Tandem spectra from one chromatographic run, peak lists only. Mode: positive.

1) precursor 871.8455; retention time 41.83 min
peak	mass	relative abundance
1	78.9130	147
2	90.9890	164
3	94.9710	513
4	96.9510	192
5	106.9581	133
6	110.8910	127
7	121.1270	623
8	136.1050	130
9	145.1430	145
10	156.1270	166
11	183.9861	226
12	185.0950	194
13	187.1850	160
14	217.9970	173
15	239.8231	197
16	242.9200	128
17	337.1350	130
18	511.9310	144
19	543.1130	153
20	548.8570	151
21	550.4350	155
22	571.0930	141
23	573.6071	286
24	574.6940	611
25	576.5541	1000
26	577.0840	298
27	579.8610	126
28	597.3690	708
29	598.4800	415
30	599.4551	376
31	600.6000	425
32	604.5571	142
33	611.9900	249
34	688.6331	209
35	700.1390	153
36	836.0670	157

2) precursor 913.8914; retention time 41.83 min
peak	mass	relative abundance
1	84.9590	526
2	85.9720	191
3	87.1180	48
4	103.1400	1000
5	104.0621	228
6	122.9451	60
7	148.8650	49
8	174.8271	70
9	184.0040	64
10	191.0221	42
11	207.1601	48
12	247.1310	61
13	285.0250	50
14	291.7621	45
15	299.8130	55
16	327.1190	68
17	364.8911	52
18	397.9630	62
19	473.2851	52
20	524.1090	47
21	550.4600	44
22	570.4221	113
23	598.5681	69
24	617.2791	46
25	618.7391	122
26	629.2401	52
27	631.6830	41
28	635.8351	56
29	647.8650	46
30	675.0960	41
31	685.3820	43
32	717.8990	61
33	745.2690	49
34	845.8201	90
35	897.9471	102

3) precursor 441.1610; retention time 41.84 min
peak	mass	relative abundance
1	98.9990	1000
2	153.0360	49
3	159.0030	91
4	352.1790	372
5	370.9570	65
6	381.2940	50

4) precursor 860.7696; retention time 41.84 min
peak	mass	relative abundance
1	81.0081	291
2	92.9560	309
3	95.1281	405
4	97.0690	241
5	109.0570	426
6	137.1710	427
7	146.9930	140
8	184.0751	1000
9	264.2120	541
10	265.2650	163
11	312.9711	169
12	498.1910	250
13	520.5081	141
14	562.5340	433
15	563.4590	801
16	564.4350	431
17	565.4750	614
18	565.8901	466
19	567.5880	312
20	574.3360	184
21	575.2671	183
22	575.6880	658
23	576.6091	305
24	577.5861	379
25	578.5171	289
26	588.4890	508
27	589.4901	667
28	590.5270	288
29	591.4061	208
30	592.3751	138
31	602.5770	272
32	603.5671	364
33	604.4970	187
34	605.4700	168
35	617.3960	231
36	849.7740	387

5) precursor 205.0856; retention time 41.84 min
peak	mass	relative abundance
1	42.9070	147
2	55.0591	96
3	56.9600	166
4	69.0400	100
5	81.1050	134
6	84.0260	106
7	85.8750	78
8	87.0991	153
9	87.9111	281
10	92.0520	125
11	97.0641	199
12	99.9501	84
13	108.0980	107
14	109.1110	96
15	109.9781	145
16	116.1050	83
17	118.9620	360
18	121.0080	291
19	122.0220	257
20	124.0980	283
21	124.9930	199
22	127.9281	119
23	132.8500	369
24	134.9410	148
25	139.9130	82
26	144.9580	78
27	147.9551	146
28	149.0590	523
29	149.9420	1000
30	159.8640	90
31	161.0580	109
32	162.1240	129
33	163.9180	291
34	171.1051	81
35	177.8961	394
36	187.9401	552

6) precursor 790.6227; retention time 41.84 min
peak	mass	relative abundance
1	184.1091	1000
2	185.0140	274
3	186.0190	113

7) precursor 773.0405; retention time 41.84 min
peak	mass	relative abundance
1	148.9810	394
2	166.9620	328
3	184.0980	1000
4	220.9750	811
5	222.0540	156
6	224.9600	528
7	226.0780	278
8	226.9080	193
9	238.7900	401
10	239.1490	803
11	239.9111	523
12	280.9261	177
13	295.0230	347
14	296.0070	266
15	298.8030	239
16	299.2040	406
17	300.0440	500
18	313.0091	171
19	369.2450	211
20	370.2150	318
21	381.7101	399
22	423.8880	173
23	465.7820	570
24	480.9490	151
25	481.8540	161
26	507.8170	663
27	508.2870	262
28	511.9700	285
29	512.4631	259
30	523.9391	192
31	539.8730	279
32	575.9800	285
33	588.9141	430
34	603.0280	200
35	712.9691	324
36	713.3340	246

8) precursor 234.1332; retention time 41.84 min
peak	mass	relative abundance
1	57.0570	1000
2	95.1000	42
3	101.0570	52
4	123.0200	68
5	179.1600	901
6	217.1960	53

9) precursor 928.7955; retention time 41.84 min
peak	mass	relative abundance
1	76.0071	235
2	80.9661	179
3	83.1001	203
4	90.8780	175
5	102.0510	258
6	107.0100	114
7	118.0170	410
8	123.0331	196
9	139.0010	102
10	147.1211	178
11	161.0190	107
12	306.1800	134
13	369.0600	108
14	531.2590	106
15	551.1981	118
16	552.8540	138
17	572.7590	122
18	575.6090	135
19	577.5740	169
20	578.5660	162
21	579.4391	106
22	600.4900	267
23	604.0830	115
24	604.4821	450
25	605.8571	273
26	619.4431	109
27	625.5260	334
28	626.6520	635
29	627.3901	182
30	647.6011	534
31	648.5810	1000
32	650.4960	132
33	652.6891	136
34	674.6200	141
35	775.5390	139
36	880.6331	104

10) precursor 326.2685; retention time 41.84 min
peak	mass	relative abundance
1	56.9100	221
2	58.9520	590
3	61.9881	143
4	71.0490	182
5	85.0370	133
6	88.0381	176
7	89.0820	133
8	95.0860	123
9	100.0561	48
10	102.0830	49
11	109.0640	56
12	121.1401	228
13	147.0850	53
14	165.0901	125
15	174.9400	46
16	183.0880	133
17	192.9180	54
18	210.1241	73
19	241.9580	1000
20	251.9060	68
21	268.0320	47
22	284.1980	86
23	308.2860	56
24	309.1081	42

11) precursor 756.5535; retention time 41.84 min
peak	mass	relative abundance
1	184.0800	1000
2	185.0950	162
3	186.0171	44

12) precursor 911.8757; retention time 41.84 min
peak	mass	relative abundance
1	81.0460	90
2	83.0451	149
3	85.0710	41
4	93.0190	44
5	95.0411	92
6	100.0461	1000
7	107.1041	60
8	109.0590	75
9	123.1281	41
10	589.5211	72
11	599.6060	120
12	601.2960	64
13	601.6610	111
14	613.6021	135
15	615.4230	149
16	617.5771	101
17	625.5440	57
18	627.5120	44
19	639.5910	56

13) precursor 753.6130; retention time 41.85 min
peak	mass	relative abundance
1	184.0851	1000
2	185.0860	270
3	186.0800	115
4	570.6160	117

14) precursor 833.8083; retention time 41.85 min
peak	mass	relative abundance
1	70.9931	31
2	81.0701	41
3	83.0980	27
4	84.9891	26
5	86.0410	49
6	96.0741	30
7	97.0980	43
8	109.0871	28
9	111.0890	30
10	123.1380	27
11	147.0220	26
12	184.0290	103
13	225.2170	44
14	226.2601	49
15	273.2650	34
16	523.5040	68
17	524.5380	91
18	525.5230	172
19	526.5230	207
20	527.5031	120
21	545.5970	43
22	569.5250	148
23	570.5201	29
24	571.6350	146
25	572.5690	393
26	573.2180	28
27	573.6000	608
28	574.6160	464
29	591.6080	175
30	650.5870	140
31	774.4990	58
32	833.8060	1000

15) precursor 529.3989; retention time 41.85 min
peak	mass	relative abundance
1	86.0341	104
2	104.0301	723
3	184.0370	1000
4	511.4200	231
5	529.4011	708

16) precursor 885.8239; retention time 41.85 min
peak	mass	relative abundance
1	73.9851	1000
2	74.9990	126
3	81.0430	108
4	83.0510	43
5	93.0470	52
6	95.1070	178
7	105.0271	46
8	121.0640	41
9	134.9910	57
10	149.0460	70
11	163.1730	55
12	339.2460	61
13	341.2220	40
14	571.5510	112
15	575.6000	56
16	576.5630	50
17	587.5630	43
18	588.5621	274
19	589.5710	182
20	590.6010	375
21	592.7411	70
22	599.5781	101
23	600.5430	200
24	601.5740	125
25	602.5250	137
26	602.8281	104
27	614.5131	125
28	627.5800	101

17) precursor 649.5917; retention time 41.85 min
peak	mass	relative abundance
1	66.9590	219
2	81.0250	726
3	91.0730	247
4	92.9690	419
5	95.0760	1000
6	107.0431	309
7	109.1230	407
8	119.0571	227
9	123.0420	245
10	132.9820	334
11	135.0520	299
12	137.1560	305
13	145.1410	307
14	147.1000	311
15	149.0941	418
16	159.1441	362
17	161.0731	249
18	175.1200	320
19	189.2290	282
20	201.1960	323
21	217.1250	316
22	219.1561	304
23	231.2420	227
24	259.1960	382
25	263.2200	238
26	264.1641	324
27	265.2041	313
28	287.1571	572
29	301.2700	481
30	367.4111	309
31	369.3030	653
32	424.0161	225
33	495.5871	436
34	508.1011	207
35	550.0710	229
36	631.5941	216

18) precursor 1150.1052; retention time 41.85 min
peak	mass	relative abundance
1	84.0980	120
2	97.0750	150
3	113.0961	136
4	114.1481	169
5	123.0621	126
6	125.1440	130
7	150.0391	164
8	177.1641	126
9	206.1640	105
10	212.2110	151
11	225.2431	133
12	300.1620	172
13	304.3210	147
14	322.1910	127
15	338.3790	1000
16	339.3311	693
17	425.9320	168
18	545.7551	272
19	570.2081	118
20	570.5650	307
21	571.5560	164
22	724.5430	120
23	734.0281	115
24	764.9970	168
25	766.3250	250
26	834.9170	125
27	850.4510	173
28	881.5981	119
29	892.7140	248
30	893.1230	99
31	918.6271	127
32	925.4980	110
33	935.9681	114
34	962.4540	115
35	966.8020	126
36	1016.3481	153

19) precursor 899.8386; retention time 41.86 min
peak	mass	relative abundance
1	78.9771	67
2	81.0210	158
3	83.1111	97
4	88.0680	803
5	91.1051	92
6	93.0620	81
7	95.0171	222
8	97.1301	77
9	105.1040	95
10	107.0800	92
11	109.1160	144
12	119.0970	94
13	121.1480	123
14	133.1680	106
15	135.0961	82
16	137.1470	55
17	147.1520	60
18	161.0710	64
19	189.1581	57
20	203.1841	204
21	204.1950	103
22	265.2110	76
23	269.2210	109
24	270.2141	59
25	313.3010	211
26	314.3120	96
27	339.2711	176
28	340.2740	99
29	577.5590	622
30	578.5651	1000
31	599.5610	173
32	600.5700	348
33	601.5181	145
34	602.6201	276
35	625.5850	118
36	626.6100	256

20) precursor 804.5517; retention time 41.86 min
peak	mass	relative abundance
1	86.0290	152
2	146.8951	262
3	184.0011	594
4	185.1610	116
5	185.9860	101
6	378.9950	53
7	385.4140	56
8	489.3381	42
9	495.3480	73
10	551.2101	143
11	599.3781	64
12	599.8271	51
13	607.4200	86
14	621.5161	1000
15	621.9400	67
16	663.4630	68
17	745.5290	547

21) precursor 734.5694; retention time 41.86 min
peak	mass	relative abundance
1	184.0820	1000
2	185.0720	240

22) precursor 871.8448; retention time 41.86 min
peak	mass	relative abundance
1	81.0810	260
2	83.1080	137
3	85.1090	95
4	91.1040	59
5	93.0350	64
6	95.1271	284
7	97.0291	88
8	105.1370	56
9	107.0940	65
10	109.0640	192
11	121.1220	100
12	123.0540	126
13	131.0651	56
14	133.0840	58
15	135.0771	102
16	174.9820	54
17	203.1591	120
18	239.1251	144
19	243.2650	54
20	263.1690	112
21	287.0880	71
22	313.2510	273
23	314.3020	155
24	551.5601	257
25	552.5751	549
26	553.0870	54
27	573.5941	131
28	574.5040	308
29	575.5010	520
30	576.5090	1000
31	577.4630	82
32	578.5660	270
33	599.6080	320
34	600.5560	836
35	601.5060	88
36	602.6170	196

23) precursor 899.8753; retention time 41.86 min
peak	mass	relative abundance
1	81.0081	112
2	83.1100	118
3	85.0100	63
4	89.0200	68
5	90.0831	82
6	95.0940	153
7	106.9751	55
8	111.1120	42
9	121.1160	101
10	123.1600	52
11	135.1030	101
12	137.1180	40
13	149.0291	59
14	263.2830	54
15	265.2530	109
16	340.3591	64
17	576.8271	46
18	578.6050	47
19	579.4401	90
20	579.7780	41
21	580.6421	147
22	601.4650	503
23	601.8361	72
24	602.5471	1000
25	603.1741	52
26	603.6591	203
27	604.2501	61
28	604.6091	497
29	605.5180	41
30	630.6690	56

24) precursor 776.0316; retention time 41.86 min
peak	mass	relative abundance
1	358.7330	153
2	359.4150	123
3	386.8310	208
4	387.7890	397
5	428.8161	148
6	429.7110	300
7	444.0120	187
8	444.7711	235
9	445.1890	181
10	469.9371	163
11	470.9080	401
12	471.7560	417
13	472.1691	127
14	482.7371	112
15	485.8560	108
16	512.7661	273
17	513.1750	232
18	513.8470	1000
19	514.3520	142
20	517.9720	142
21	524.9410	100
22	528.8710	266
23	540.8281	174
24	544.4150	141
25	545.0050	337
26	545.6541	236
27	546.0450	225
28	567.1180	171
29	581.7971	356
30	582.1670	106
31	593.1590	99
32	594.9540	312
33	608.1510	109
34	609.0020	452
35	718.7471	221
36	719.4901	181

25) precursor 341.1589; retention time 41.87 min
peak	mass	relative abundance
1	54.9831	137
2	56.9320	107
3	70.9741	59
4	72.9990	665
5	81.0510	45
6	83.0250	48
7	91.0591	504
8	97.1290	47
9	99.0580	1000
10	325.0240	239

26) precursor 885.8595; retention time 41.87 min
peak	mass	relative abundance
1	73.9921	1000
2	75.0491	174
3	81.0710	54
4	92.9950	40
5	95.0901	60
6	109.1020	77
7	121.0440	56
8	341.3080	49
9	571.3621	54
10	587.5320	78
11	588.5270	131
12	589.4780	119
13	590.5870	321
14	591.4700	42
15	599.5060	57
16	600.5870	133
17	601.4550	69
18	602.2921	66
19	602.6550	62
20	614.4630	42
21	627.6121	52

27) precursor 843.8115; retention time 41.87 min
peak	mass	relative abundance
1	97.0861	200
2	123.0160	172
3	183.9390	1000
4	199.0530	410
5	225.0871	285
6	264.1960	278
7	265.1081	269
8	295.1240	379
9	298.9750	300
10	310.9640	285
11	339.0480	197
12	357.0271	164
13	369.2620	166
14	387.2150	154
15	483.0260	235
16	504.2100	162
17	505.6020	207
18	546.3820	198
19	548.6080	658
20	550.4930	214
21	561.2820	205
22	574.3530	310
23	574.6750	449
24	578.7320	172
25	586.4550	158
26	592.1290	193
27	596.5790	192
28	600.4530	170
29	602.8370	299
30	701.5600	360
31	707.3721	312
32	723.8810	297
33	767.8160	196
34	777.7390	185
35	779.2911	182
36	827.8440	194

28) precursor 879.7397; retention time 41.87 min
peak	mass	relative abundance
1	81.0080	274
2	83.0830	130
3	97.0241	142
4	109.0260	137
5	118.9800	157
6	121.1180	148
7	123.1431	146
8	135.0470	200
9	137.1301	201
10	145.0980	158
11	161.1620	174
12	175.0280	166
13	184.0730	534
14	185.0291	207
15	189.1731	218
16	203.0151	436
17	247.0761	151
18	265.1710	151
19	269.2630	240
20	287.2640	964
21	305.1530	134
22	306.0070	352
23	313.1841	234
24	339.1590	290
25	546.6541	165
26	551.5150	378
27	577.4870	1000
28	598.5081	407
29	599.3250	198
30	599.7600	330
31	603.7270	156
32	604.6780	159
33	625.5311	127
34	626.5480	140
35	627.5870	202
36	863.8810	148

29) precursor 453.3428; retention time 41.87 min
peak	mass	relative abundance
1	67.0570	40
2	71.0820	68
3	83.0140	54
4	95.0831	46
5	104.9091	93
6	123.0630	48
7	149.0561	47
8	159.0911	68
9	166.0981	41
10	209.1070	211
11	210.1900	328
12	326.0760	40
13	326.3850	69
14	335.0991	61
15	336.2730	78
16	343.2740	46
17	361.6620	48
18	389.7310	52
19	393.1130	52
20	411.1970	41
21	417.2960	108
22	435.3500	1000
23	436.0191	83

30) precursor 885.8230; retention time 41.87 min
peak	mass	relative abundance
1	74.0850	1000
2	135.1141	48
3	184.0150	52
4	236.2601	93
5	251.2200	43
6	264.2760	514
7	296.1420	53
8	320.0051	53
9	506.4440	45
10	546.6250	53
11	563.5180	44
12	569.6431	43
13	586.5380	103
14	589.4770	42
15	602.4730	47
16	866.6640	80
17	867.1240	45

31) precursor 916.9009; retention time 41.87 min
peak	mass	relative abundance
1	76.0351	57
2	81.0590	67
3	85.0150	215
4	86.1150	219
5	94.9060	45
6	102.0660	1000
7	103.1140	517
8	103.9370	93
9	184.2011	135
10	211.2340	48
11	215.9560	120
12	336.9410	94
13	351.3791	53
14	359.1880	55
15	371.0770	46
16	448.1521	72
17	501.5601	47
18	523.3200	61
19	537.8600	101
20	539.9410	64
21	567.3320	100
22	570.4440	236
23	571.5100	238
24	571.8200	52
25	596.7900	47
26	600.3860	68
27	601.6080	149
28	619.7360	45
29	636.8890	41
30	697.0680	41
31	710.5930	77
32	721.3280	50
33	744.3980	53
34	850.5710	41
35	862.8560	62
36	902.9370	43

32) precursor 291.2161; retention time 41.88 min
peak	mass	relative abundance
1	56.9241	565
2	58.9600	114
3	69.0150	94
4	81.0380	117
5	83.0150	147
6	84.9440	109
7	89.0640	111
8	95.0800	240
9	100.9350	120
10	105.0860	286
11	109.0050	97
12	121.0660	1000
13	123.0870	173
14	133.1061	131
15	135.0701	179
16	137.1100	180
17	147.0950	74
18	149.0680	81
19	151.0800	87
20	161.1180	66
21	163.1040	80
22	173.0730	73
23	178.8650	142
24	185.1161	62
25	188.9910	74
26	197.0161	394
27	201.0261	79
28	203.1610	93
29	204.9501	66
30	213.0700	135
31	221.0800	68
32	226.9720	65
33	231.1210	81
34	245.1710	111
35	248.9870	108
36	273.1311	201

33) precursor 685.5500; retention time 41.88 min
peak	mass	relative abundance
1	73.0720	61
2	149.0660	49
3	154.9201	43
4	284.9991	54
5	355.0551	65
6	356.0710	58
7	359.1260	110
8	359.8331	70
9	430.0670	158
10	570.6440	1000

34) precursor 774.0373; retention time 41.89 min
peak	mass	relative abundance
1	184.1040	83
2	314.3441	1000
3	382.7370	96
4	424.7680	119
5	439.7620	48
6	466.7780	78
7	481.8581	68
8	508.9090	170
9	512.9730	82
10	541.0370	117
11	576.9820	86
12	604.0140	85
13	713.9431	110

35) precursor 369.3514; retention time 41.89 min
peak	mass	relative abundance
1	54.9971	46
2	57.0671	148
3	71.0581	201
4	73.0750	292
5	83.0680	72
6	91.0331	290
7	95.0581	51
8	96.0831	41
9	101.0701	495
10	109.1460	49
11	111.0770	725
12	129.0470	1000
13	136.1120	43
14	146.9660	479
15	148.0681	65
16	149.0240	137
17	150.1191	46
18	151.0401	55
19	161.0360	55
20	167.0251	74
21	169.0130	56
22	176.1410	42
23	269.0250	59
24	285.0270	446
25	299.0270	71
26	300.9750	83
27	355.0140	164
28	357.7070	277

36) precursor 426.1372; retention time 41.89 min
peak	mass	relative abundance
1	66.9900	48
2	101.1010	182
3	123.0611	58
4	184.0881	56
5	229.0060	1000
6	230.9831	71
7	271.0390	734
8	349.0540	200
9	355.7690	978
10	357.7780	60
11	383.8270	228
12	397.7541	48
13	408.4500	51

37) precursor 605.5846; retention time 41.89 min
peak	mass	relative abundance
1	66.9461	405
2	68.9710	354
3	70.0560	109
4	71.1010	231
5	79.0481	86
6	81.0400	636
7	82.0851	85
8	83.0431	435
9	84.0590	150
10	85.0580	190
11	93.0370	158
12	95.0411	853
13	96.1341	264
14	97.0351	511
15	98.1220	148
16	109.1240	510
17	110.1451	196
18	111.0480	348
19	121.0691	322
20	122.0390	129
21	123.1651	242
22	124.1091	124
23	134.9120	219
24	137.0020	163
25	149.0520	121
26	150.0440	81
27	151.0101	98
28	247.1910	147
29	264.3061	217
30	265.1520	376
31	266.2600	304
32	267.2701	211
33	299.2830	886
34	346.3440	1000
35	570.5240	745
36	570.9081	154

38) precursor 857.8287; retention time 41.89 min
peak	mass	relative abundance
1	81.1110	271
2	94.9900	154
3	107.0660	141
4	109.9911	168
5	121.0091	166
6	134.9770	221
7	136.0931	144
8	184.0701	1000
9	202.0360	313
10	311.3140	122
11	312.3850	271
12	341.1450	271
13	379.0930	143
14	416.0020	174
15	450.2730	150
16	480.4000	124
17	485.0381	175
18	494.6560	161
19	502.3500	126
20	552.0430	135
21	557.5130	168
22	562.2991	249
23	573.5410	133
24	575.6190	145
25	576.1890	208
26	577.4901	881
27	579.9091	198
28	587.6610	243
29	613.4840	123
30	617.4130	129
31	632.6301	128
32	676.8190	203
33	764.2800	141
34	781.6760	191
35	800.4061	262
36	805.6830	160

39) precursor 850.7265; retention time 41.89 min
peak	mass	relative abundance
1	74.0210	56
2	81.1121	110
3	83.0230	142
4	86.0820	93
5	95.1040	144
6	95.9400	76
7	109.1031	152
8	110.0451	58
9	122.0780	56
10	135.1230	72
11	136.1400	68
12	184.0750	883
13	239.2810	78
14	267.1300	142
15	312.2070	59
16	549.4761	77
17	550.4560	279
18	551.5540	682
19	552.5751	1000
20	553.5430	568
21	576.5941	144
22	577.4620	394
23	577.8790	92
24	578.5891	818
25	579.0811	90
26	579.5941	941
27	580.5441	506
28	581.3750	228
29	581.7170	210
30	605.4490	93
31	607.4660	85
32	607.8300	136
33	711.5630	54
34	793.5170	71
35	805.5851	66
36	819.7850	74

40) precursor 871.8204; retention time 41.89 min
peak	mass	relative abundance
1	79.0071	100
2	80.9990	208
3	83.0840	113
4	93.0260	205
5	95.1250	463
6	121.0101	199
7	133.0721	116
8	149.0261	80
9	161.1840	142
10	184.1240	675
11	203.1870	185
12	263.2860	154
13	269.0120	143
14	311.3360	77
15	313.1201	172
16	337.2330	77
17	356.8351	188
18	384.9901	88
19	453.3311	178
20	496.8181	79
21	501.3910	120
22	518.8680	215
23	537.3050	96
24	549.5151	250
25	571.3980	328
26	573.4431	1000
27	573.8881	167
28	575.5311	911
29	580.0681	113
30	597.3620	150
31	597.6790	332
32	599.4730	353
33	599.7900	171
34	616.5390	82
35	698.9870	120
36	778.1100	82

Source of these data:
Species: Homo sapiens
MS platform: Orbitrap Eclipse
Method: MS/MS in quadrupole linear ion trap
Material: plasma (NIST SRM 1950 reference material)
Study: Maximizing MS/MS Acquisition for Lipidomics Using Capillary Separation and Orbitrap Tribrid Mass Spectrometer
